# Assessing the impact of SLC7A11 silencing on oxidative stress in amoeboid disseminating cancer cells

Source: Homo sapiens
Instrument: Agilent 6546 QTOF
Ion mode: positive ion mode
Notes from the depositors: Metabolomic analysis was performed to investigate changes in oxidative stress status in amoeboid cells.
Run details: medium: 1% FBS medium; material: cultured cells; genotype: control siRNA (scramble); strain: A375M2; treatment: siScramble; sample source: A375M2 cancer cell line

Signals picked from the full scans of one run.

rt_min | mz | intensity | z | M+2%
6.95 | 274.127 | 5.1e3 | - | -
6.97 | 107.049 | 2.7e4 | - | -
6.97 | 105.044 | 2.4e4 | - | -
6.97 | 395.991 | 2.0e4 | 1 | -
6.97 | 118.065 | 1.9e4 | - | -
6.97 | 103.054 | 1.6e4 | - | -
6.97 | 137.059 | 1.6e4 | - | -
6.97 | 226.044 | 7.6e3 | - | -
6.97 | 144.065 | 7.0e3 | - | -
6.97 | 220.028 | 6.5e3 | - | -
6.97 | 117.057 | 6.1e3 | - | -
6.97 | 138.970 | 5.7e3 | - | -
6.97 | 417.973 | 5.7e3 | - | -
6.99 | 303.106 | 1.9e4 | 1 | -
6.99 | 332.944 | 1.5e4 | - | -
6.99 | 204.062 | 1.5e4 | - | -
6.99 | 110.975 | 1.4e4 | - | -
6.99 | 156.980 | 1.0e4 | - | -
6.99 | 354.926 | 9.4e3 | - | -
6.99 | 376.906 | 6.3e3 | - | -
6.99 | 435.206 | 5.4e3 | - | -
6.99 | 220.036 | 5.3e3 | - | -
6.99 | 108.080 | 5.3e3 | - | -
7.00 | 457.189 | 8.1e3 | 1 | -
7.02 | 288.075 | 6.0e3 | - | -
7.04 | 273.127 | 2.7e4 | - | -
7.04 | 255.108 | 2.0e4 | - | -
7.04 | 216.054 | 1.6e4 | - | -
7.04 | 588.824 | 1.1e4 | - | -
7.04 | 130.057 | 7.8e3 | - | -
7.04 | 276.094 | 6.5e3 | - | -
7.04 | 521.975 | 6.0e3 | - | -
7.04 | 661.995 | 5.2e3 | - | -
7.04 | 492.047 | 5.2e3 | - | -
7.05 | 486.034 | 2.4e4 | 1 | -
7.05 | 316.087 | 2.4e4 | - | -
7.05 | 310.077 | 2.1e4 | 1 | -
7.05 | 176.065 | 1.7e4 | - | -
7.05 | 301.143 | 1.6e4 | 1 | -
7.05 | 330.034 | 1.2e4 | 1 | 33
7.05 | 396.896 | 1.1e4 | - | -
7.05 | 508.012 | 1.1e4 | 1 | -
7.05 | 477.106 | 1.0e4 | - | -
7.05 | 277.079 | 1.0e4 | - | -
7.05 | 352.016 | 9.6e3 | 1 | -
7.05 | 200.076 | 9.3e3 | - | -
7.05 | 170.049 | 8.0e3 | - | -
7.05 | 441.164 | 6.7e3 | - | -
7.05 | 529.984 | 6.0e3 | - | -
7.05 | 683.972 | 5.7e3 | - | -
7.05 | 523.980 | 5.6e3 | - | -
7.07 | 367.993 | 2.2e4 | 1 | -
7.07 | 154.083 | 2.0e4 | - | -
7.07 | 499.087 | 1.1e4 | - | -
7.07 | 389.975 | 8.1e3 | - | -
7.07 | 543.956 | 8.1e3 | - | -
7.07 | 332.024 | 7.4e3 | - | -
7.07 | 565.938 | 7.3e3 | - | -
7.07 | 285.165 | 6.5e3 | - | -
7.07 | 432.237 | 6.4e3 | - | -
7.07 | 281.074 | 6.1e3 | - | -
7.07 | 308.065 | 6.1e3 | - | -
7.07 | 170.057 | 5.7e3 | - | -
7.07 | 182.044 | 5.3e3 | - | -
7.09 | 383.961 | 9.0e3 | - | -
7.10 | 374.916 | 1.0e4 | - | -
7.10 | 199.071 | 8.2e3 | - | -
7.10 | 259.091 | 6.9e3 | - | -
7.12 | 250.093 | 1.5e4 | - | -
7.12 | 298.096 | 1.3e4 | - | -
7.12 | 195.076 | 6.2e3 | - | -
7.14 | 239.102 | 1.9e4 | 1 | -
7.14 | 197.128 | 1.8e4 | 1 | -
7.14 | 155.081 | 1.4e4 | - | -
7.14 | 267.105 | 1.1e4 | - | -
7.14 | 316.113 | 8.9e3 | - | -
7.14 | 229.118 | 6.6e3 | - | -
7.14 | 213.086 | 6.4e3 | - | -
7.14 | 338.095 | 5.7e3 | - | -
7.15 | 626.771 | 5.8e3 | - | -
7.17 | 366.078 | 5.3e3 | - | -
7.19 | 204.039 | 2.7e4 | - | -
7.19 | 311.152 | 1.4e4 | 1 | -
7.19 | 249.134 | 1.3e4 | - | -
7.19 | 401.213 | 8.5e3 | - | -
7.19 | 377.126 | 6.6e3 | - | -
7.20 | 182.057 | 1.4e4 | - | -
7.20 | 159.065 | 8.1e3 | - | -
7.20 | 394.852 | 6.7e3 | - | -
7.22 | 157.097 | 8.0e3 | - | -
7.22 | 190.107 | 6.0e3 | - | -
7.24 | 481.004 | 9.8e3 | - | -
7.24 | 443.045 | 6.6e3 | - | -
7.24 | 499.087 | 5.7e3 | - | -
7.24 | 283.068 | 5.7e3 | - | -
7.25 | 459.023 | 2.7e4 | 1 | -
7.25 | 289.076 | 1.9e4 | - | -
7.25 | 634.986 | 9.8e3 | - | -
7.25 | 656.965 | 6.2e3 | - | -
7.25 | 239.033 | 6.2e3 | - | -
7.27 | 183.112 | 1.5e4 | 1 | -
7.27 | 256.165 | 7.7e3 | - | -
7.27 | 557.095 | 7.6e3 | - | -
7.27 | 139.086 | 5.6e3 | - | -
7.29 | 328.197 | 9.9e3 | - | -
7.30 | 203.064 | 1.4e4 | - | -
7.30 | 127.058 | 1.1e4 | - | -
7.30 | 493.032 | 7.6e3 | - | -
7.30 | 199.071 | 6.6e3 | - | -
7.30 | 229.063 | 5.6e3 | - | -
7.30 | 213.086 | 5.4e3 | - | -
7.30 | 630.990 | 5.3e3 | - | -
7.32 | 285.082 | 2.2e4 | 1 | -
7.32 | 487.018 | 2.2e4 | - | -
7.32 | 213.123 | 2.0e4 | 1 | -
7.32 | 228.105 | 2.0e4 | - | -
7.32 | 110.060 | 1.8e4 | - | -
7.32 | 142.086 | 1.7e4 | - | -
7.32 | 279.072 | 1.4e4 | 1 | -
7.32 | 143.081 | 1.2e4 | - | -
7.32 | 169.133 | 1.1e4 | - | -
7.32 | 311.055 | 1.1e4 | - | -
7.32 | 317.071 | 1.0e4 | - | -
7.32 | 153.102 | 1.0e4 | - | -
7.32 | 471.039 | 6.0e3 | - | -
7.32 | 160.042 | 5.7e3 | - | -
7.34 | 455.027 | 1.4e4 | - | -
7.34 | 295.125 | 1.1e4 | - | -
7.34 | 477.008 | 5.9e3 | - | -
7.35 | 318.964 | 9.1e3 | - | -
7.35 | 269.110 | 7.8e3 | - | -
7.40 | 159.065 | 1.2e4 | - | -
7.40 | 454.180 | 7.7e3 | - | -
7.40 | 144.102 | 5.4e3 | - | -
7.40 | 173.077 | 5.2e3 | - | -
7.42 | 109.004 | 2.7e4 | - | -
7.42 | 204.048 | 1.9e4 | - | -
7.42 | 545.952 | 5.3e3 | - | -
7.44 | 262.164 | 1.0e4 | - | -
7.45 | 243.123 | 1.1e4 | - | -
7.45 | 184.051 | 7.3e3 | - | -
7.45 | 198.962 | 6.2e3 | - | -
7.45 | 122.027 | 5.8e3 | - | -
7.45 | 202.016 | 5.8e3 | - | -
7.45 | 498.929 | 5.5e3 | - | -
7.47 | 460.984 | 2.2e4 | 1 | -
7.47 | 285.021 | 1.8e4 | 1 | -
7.47 | 291.037 | 1.4e4 | 1 | -
7.47 | 374.915 | 1.0e4 | - | -
7.47 | 197.989 | 9.7e3 | - | -
7.47 | 662.980 | 9.5e3 | - | -
7.47 | 508.998 | 8.0e3 | - | -
7.47 | 194.103 | 6.5e3 | - | -
7.47 | 442.239 | 6.2e3 | - | -
7.47 | 658.927 | 5.7e3 | - | -
7.47 | 445.006 | 5.4e3 | - | -
7.47 | 684.960 | 5.3e3 | - | -
7.49 | 487.017 | 2.2e4 | 1 | -
7.49 | 210.095 | 2.2e4 | - | -
7.49 | 209.101 | 1.8e4 | - | -
7.49 | 186.058 | 1.3e4 | - | -
7.49 | 311.054 | 1.3e4 | - | -
7.49 | 330.129 | 1.2e4 | 1 | -
7.49 | 317.071 | 1.1e4 | - | -
7.49 | 482.966 | 9.2e3 | - | -
7.49 | 296.120 | 8.0e3 | - | -
7.49 | 376.146 | 7.5e3 | - | -
7.49 | 524.964 | 6.1e3 | - | -
7.50 | 322.136 | 9.3e3 | - | -
7.50 | 636.946 | 6.4e3 | - | -
7.50 | 352.111 | 6.2e3 | - | -
7.50 | 231.133 | 5.2e3 | - | -
7.54 | 253.115 | 2.6e4 | 1 | -
7.54 | 209.127 | 1.6e4 | 1 | -
7.54 | 219.113 | 5.5e3 | - | -
7.54 | 144.065 | 5.2e3 | - | -
7.55 | 236.909 | 5.8e3 | - | -
7.55 | 206.047 | 5.5e3 | - | -
7.57 | 160.075 | 1.8e4 | 1 | -
7.57 | 153.995 | 6.4e3 | - | -
7.59 | 491.123 | 2.6e4 | 1 | 11
7.59 | 122.096 | 2.3e4 | - | -
7.59 | 448.984 | 1.0e4 | - | -
7.59 | 200.139 | 1.0e4 | - | -
7.59 | 183.112 | 9.6e3 | - | -
7.59 | 286.175 | 9.4e3 | - | -
7.60 | 273.030 | 1.5e4 | 1 | -
7.60 | 282.892 | 7.6e3 | - | -
7.60 | 254.185 | 6.8e3 | - | -
7.60 | 325.186 | 5.8e3 | - | -
7.60 | 273.118 | 5.7e3 | - | -
7.60 | 134.099 | 5.5e3 | - | -
7.60 | 243.133 | 5.3e3 | - | -
7.62 | 122.081 | 5.2e3 | - | -
7.64 | 136.061 | 1.7e4 | - | -
7.64 | 304.095 | 6.1e3 | - | -
7.65 | 295.125 | 1.7e4 | - | -
7.65 | 227.137 | 5.2e3 | - | -
7.67 | 200.091 | 1.1e4 | - | -
7.67 | 273.144 | 7.9e3 | - | -
